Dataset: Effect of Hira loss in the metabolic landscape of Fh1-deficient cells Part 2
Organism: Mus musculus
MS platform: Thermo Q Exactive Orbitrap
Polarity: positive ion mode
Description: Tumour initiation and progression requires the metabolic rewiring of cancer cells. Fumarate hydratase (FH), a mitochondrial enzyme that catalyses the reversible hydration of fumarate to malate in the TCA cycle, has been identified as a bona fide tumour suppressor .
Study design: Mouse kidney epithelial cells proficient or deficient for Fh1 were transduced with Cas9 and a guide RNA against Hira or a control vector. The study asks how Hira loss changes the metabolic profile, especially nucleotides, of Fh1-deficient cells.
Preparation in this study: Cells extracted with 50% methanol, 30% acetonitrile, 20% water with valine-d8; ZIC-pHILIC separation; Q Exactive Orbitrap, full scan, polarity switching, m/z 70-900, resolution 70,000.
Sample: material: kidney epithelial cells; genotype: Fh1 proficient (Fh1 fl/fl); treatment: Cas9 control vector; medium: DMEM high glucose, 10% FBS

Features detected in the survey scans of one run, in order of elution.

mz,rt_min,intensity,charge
136.112,1.55,7.1e5,-
313.176,1.55,6.0e5,-
182.139,1.55,5.8e5,-
297.154,1.55,5.2e5,-
328.160,1.55,5.0e5,-
416.213,1.55,3.8e5,-
486.254,1.55,3.6e5,-
188.128,1.55,3.5e5,-
89.060,1.55,3.5e5,-
217.107,1.55,3.4e5,-
460.239,1.55,3.2e5,-
254.159,1.55,2.3e5,-
164.074,1.55,2.3e5,-
209.102,1.57,1.4e6,-
145.032,1.57,1.3e6,-
182.048,1.57,4.0e5,-
192.069,1.57,3.4e5,-
263.139,1.57,3.1e5,-
601.334,1.57,2.9e5,-
189.123,1.59,7.6e5,-
184.091,1.59,4.4e5,-
260.160,1.59,3.7e5,-
158.081,1.59,3.0e5,-
160.097,1.59,3.0e5,-
225.133,1.59,2.4e5,-
156.102,1.59,1.8e5,-
311.179,1.61,4.9e5,-
219.134,1.61,2.8e5,-
386.378,1.61,1.3e5,-
231.134,1.61,1.3e5,-
160.043,1.64,1.3e6,-
301.293,1.64,4.5e5,-
172.097,1.64,4.3e5,-
210.079,1.64,4.1e5,-
186.124,1.64,2.8e5,-
154.086,1.64,2.5e5,-
212.062,1.64,2.3e5,-
524.216,1.64,2.1e5,-
126.091,1.64,1.8e5,-
219.113,1.64,1.7e5,-
212.178,1.64,1.4e5,-
229.061,1.64,1.2e5,-
176.037,1.66,1.1e6,-
130.086,1.66,6.6e5,-
168.123,1.66,6.1e5,-
271.074,1.66,5.4e5,-
142.086,1.66,2.8e5,-
157.097,1.66,2.3e5,-
158.096,1.66,2.1e5,-
244.118,1.66,1.9e5,-
165.067,1.66,1.8e5,-
200.172,1.66,1.8e5,-
390.223,1.66,1.7e5,-
202.107,1.68,8.1e5,-
282.279,1.68,5.6e5,-
298.274,1.68,4.4e5,-
382.200,1.68,3.6e5,-
184.097,1.68,3.1e5,-
125.107,1.68,1.6e5,-
268.097,1.68,1.4e5,-
194.117,1.70,1.1e6,-
100.022,1.70,6.0e5,-
215.139,1.70,4.8e5,-
272.107,1.70,2.5e5,-
88.112,1.70,1.8e5,-
123.040,1.70,1.7e5,-
127.087,1.70,1.7e5,-
246.145,1.70,1.2e5,-
139.018,1.70,1.2e5,-
86.060,1.72,8.5e5,-
212.087,1.72,7.9e5,-
88.076,1.72,6.6e5,-
136.062,1.72,6.4e5,-
274.274,1.72,3.5e5,-
332.999,1.72,2.9e5,-
161.092,1.72,2.7e5,-
346.031,1.72,1.9e5,-
143.081,1.72,1.6e5,-
212.125,1.72,1.5e5,-
409.175,1.72,1.5e5,-
253.180,1.72,1.5e5,-
115.095,1.72,1.4e5,-
196.080,1.74,3.2e5,-
453.187,1.74,2.9e5,-
212.011,1.74,1.8e5,-
196.064,1.74,1.7e5,-
109.076,1.74,1.3e5,-
509.185,1.76,6.9e5,1
130.050,1.76,6.4e5,-
100.076,1.76,3.9e5,-
235.080,1.76,3.6e5,-
305.251,1.76,2.6e5,-
175.108,1.76,1.3e5,-
215.023,1.76,1.3e5,-
288.225,1.76,1.1e5,-
315.158,1.78,1.1e6,-
213.094,1.78,5.3e5,-
146.081,1.78,4.9e5,-
246.243,1.78,2.9e5,-
401.195,1.78,2.8e5,-
